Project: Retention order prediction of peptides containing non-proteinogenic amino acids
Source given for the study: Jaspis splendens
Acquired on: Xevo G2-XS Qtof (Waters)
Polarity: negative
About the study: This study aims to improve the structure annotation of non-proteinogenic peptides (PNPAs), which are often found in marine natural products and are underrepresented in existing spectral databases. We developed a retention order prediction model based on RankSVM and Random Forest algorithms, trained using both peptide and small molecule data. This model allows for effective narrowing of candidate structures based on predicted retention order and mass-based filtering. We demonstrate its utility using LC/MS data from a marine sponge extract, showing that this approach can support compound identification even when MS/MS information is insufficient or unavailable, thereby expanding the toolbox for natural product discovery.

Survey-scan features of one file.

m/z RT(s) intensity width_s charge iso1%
311.167 628 2.7e2 1 - -
485.310 628 2.2e2 1 - -
340.207 628 2.4e2 2 - -
117.932 629 3.2e2 1 - -
115.919 629 3.0e2 1 - -
216.865 629 2.4e2 1 - -
117.928 629 4.4e2 1 - -
486.298 629 4.2e2 1 - -
339.197 629 4.1e2 2 - -
114.935 630 2.1e2 1 - -
99.926 631 2.3e2 1 - -
200.857 631 2.8e2 2 - -
339.202 631 4.7e2 1 - -
391.254 631 3.0e2 0 - -
200.862 632 3.0e2 1 - -
117.928 632 4.2e2 1 - -
174.864 632 2.6e2 1 - -
115.917 632 2.2e2 1 - -
216.857 632 3.8e2 1 - -
100.938 633 5.8e2 2 - -
339.197 634 5.7e2 3 - -
115.918 634 4.1e2 0 - -
200.868 634 2.1e2 1 - -
486.286 634 3.1e2 2 - -
216.860 634 2.4e2 1 - -
486.304 634 2.2e2 1 - -
325.188 634 5.2e2 2 - -
115.923 635 2.7e2 1 - -
117.936 635 2.5e2 1 - -
311.172 635 2.8e2 1 - -
486.292 635 2.5e2 2 - -
200.867 636 2.2e2 1 - -
325.177 636 2.6e2 1 - -
485.301 636 4.0e2 2 - -
200.855 636 3.9e2 1 - -
325.181 637 5.2e2 1 - -
99.925 637 3.5e2 1 - -
117.934 637 2.7e2 1 - -
340.199 637 2.3e2 1 - -
99.927 637 2.5e2 1 - -
325.185 637 4.3e2 1 - -
115.921 637 3.5e2 1 - -
101.937 637 2.5e2 1 - -
216.853 637 4.9e2 1 - -
144.923 638 2.7e2 1 - -
485.274 638 3.9e2 1 - -
118.927 638 2.2e2 1 - -
486.294 638 2.7e2 1 - -
339.195 638 4.5e2 1 - -
216.850 639 4.2e2 1 - -
325.189 639 4.8e2 3 - -
1201.822 640 2.5e2 1 - -
325.174 640 2.3e2 1 - -
114.933 640 2.7e2 1 - -
1246.827 640 2.5e2 2 1 59
339.222 640 2.4e2 1 - -
1201.851 640 4.3e2 1 - -
339.194 640 3.9e2 2 - -
1247.855 640 2.6e2 1 1 27
144.921 641 3.1e2 1 - -
117.929 641 4.6e2 1 - -
486.280 641 2.4e2 1 - -
325.192 641 4.8e2 1 - -
326.184 641 2.2e2 1 - -
1247.849 642 4.8e2 1 - -
216.850 642 3.2e2 1 - -
1247.892 642 2.1e2 1 - -
311.167 643 2.5e2 1 - -
1319.783 643 2.2e2 2 - -
1318.754 643 3.3e2 1 - -
200.863 643 2.4e2 1 - -
339.201 643 5.6e2 3 - -
486.285 643 3.4e2 2 - -
144.920 644 2.4e2 1 - -
117.927 644 3.1e2 2 - -
485.299 644 4.9e2 1 - -
1203.847 644 2.9e2 2 - -
114.935 645 2.2e2 0 - -
1248.867 645 4.5e2 1 - -
216.853 645 3.5e2 1 - -
115.921 645 3.2e2 2 - -
1320.753 645 3.1e2 3 - -
117.930 645 3.1e2 2 - -
144.924 645 2.6e2 1 - -
339.200 646 4.3e2 2 - -
1189.824 646 2.6e2 1 - -
1238.807 646 2.4e2 1 - -
1236.813 646 2.6e2 2 - -
99.927 646 3.0e2 5 - -
1237.825 646 2.4e2 2 - -
1188.781 646 4.7e2 1 - -
216.857 647 4.6e2 2 - -
1088.743 647 2.8e2 0 - -
1205.796 647 2.5e2 0 - -
1248.810 647 3.9e2 1 - -
117.929 647 4.6e2 1 - -
339.212 647 3.4e2 1 - -
234.820 647 2.9e2 1 - -
144.920 647 2.4e2 1 - -
316.779 648 2.3e2 2 - -
1189.786 648 4.0e2 1 - -
99.925 648 3.7e2 3 - -
1237.807 648 3.0e2 1 1 73
1235.807 648 3.6e2 2 - -
1250.830 649 3.3e2 1 - -
1237.827 649 2.8e2 1 - -
234.822 649 4.2e2 1 - -
1190.790 649 2.2e2 1 - -
216.857 649 5.7e2 1 - -
326.190 649 3.3e2 1 - -
1306.740 649 2.7e2 1 - -
199.852 649 2.7e2 1 - -
144.927 649 4.3e2 1 - -
1321.768 649 5.5e2 1 1 29
1250.840 650 3.9e2 1 - -
216.853 650 5.3e2 1 - -
1188.824 650 4.7e2 1 - -
144.923 650 4.9e2 2 - -
1346.784 650 3.0e2 1 - -
339.199 650 5.0e2 1 - -
486.287 650 4.4e2 3 - -
1189.771 650 3.2e2 1 - -
1250.822 650 2.9e2 1 - -
1307.729 650 2.7e2 2 - -
99.929 650 2.5e2 1 - -
1239.814 650 2.3e2 1 - -
234.819 650 4.0e2 0 - -
1236.853 650 3.0e2 3 - -
1238.824 651 4.3e2 1 - -
1204.859 651 4.1e2 1 - -
199.846 651 2.8e2 2 - -
1316.757 651 2.4e2 2 - -
1089.756 651 3.1e2 1 - -
1251.804 651 2.3e2 3 - -
1249.824 651 4.1e2 2 - -
1235.815 651 3.8e2 1 - -
115.920 651 3.4e2 4 - -
1190.805 651 3.0e2 1 - -
234.823 651 2.6e2 0 - -
134.899 651 2.6e2 1 - -
1238.793 651 4.9e2 1 - -
1205.777 651 2.7e2 1 - -
339.205 651 2.3e2 1 - -
1321.745 651 4.0e2 1 1 80
134.892 651 2.8e2 1 - -
201.866 651 2.8e2 1 - -
1189.772 651 4.2e2 1 - -
1322.782 651 2.4e2 1 - -
326.191 651 2.2e2 2 - -
1234.784 652 3.6e2 1 - -
399.695 652 2.6e2 1 - -
1237.794 652 5.0e2 2 - -
201.859 652 3.9e2 2 - -
1204.861 652 4.6e2 2 - -
339.199 652 4.1e2 1 - -
1190.784 652 4.0e2 1 - -
115.922 652 3.6e2 1 - -
1306.714 652 3.1e2 1 - -
144.930 652 2.6e2 2 - -
1250.808 652 3.8e2 1 - -
1089.721 652 2.9e2 1 - -
1321.822 652 2.6e2 1 - -
325.174 652 4.1e2 1 - -
234.817 652 2.8e2 1 - -
1088.714 652 2.3e2 1 - -
1237.845 652 4.0e2 1 - -
1235.776 652 3.5e2 1 - -
1234.766 652 2.2e2 1 - -
1316.795 652 2.8e2 1 - -
383.706 653 3.1e2 1 - -
1306.778 653 2.8e2 1 - -
144.921 653 4.6e2 1 - -
1202.937 653 3.6e2 1 - -
115.924 653 3.2e2 1 - -
1317.773 653 2.3e2 1 - -
1239.830 653 4.7e2 1 - -
1238.786 653 4.5e2 1 - -
1089.747 653 4.2e2 1 1 32
485.310 653 2.4e2 1 - -
339.195 653 3.9e2 1 - -
1401.684 653 2.7e2 1 - -
297.242 653 2.4e2 1 - -
1089.770 653 2.4e2 1 - -
1235.834 653 4.6e2 1 - -
201.860 653 4.4e2 1 - -
637.161 653 2.5e2 1 - -
1322.739 653 3.3e2 2 - -
102.931 653 2.1e2 1 - -
1321.834 654 2.8e2 1 - -
1322.713 654 4.0e2 1 - -
217.853 654 3.3e2 3 - -
1317.755 654 2.8e2 1 - -
1323.739 654 2.6e2 1 1 54
1316.771 654 5.0e2 1 - -
199.851 654 4.9e2 4 - -
1316.794 654 3.0e2 3 - -
114.934 654 2.5e2 3 - -
311.162 654 2.3e2 2 - -
1089.782 654 3.1e2 2 - -
1322.728 654 3.0e2 2 - -
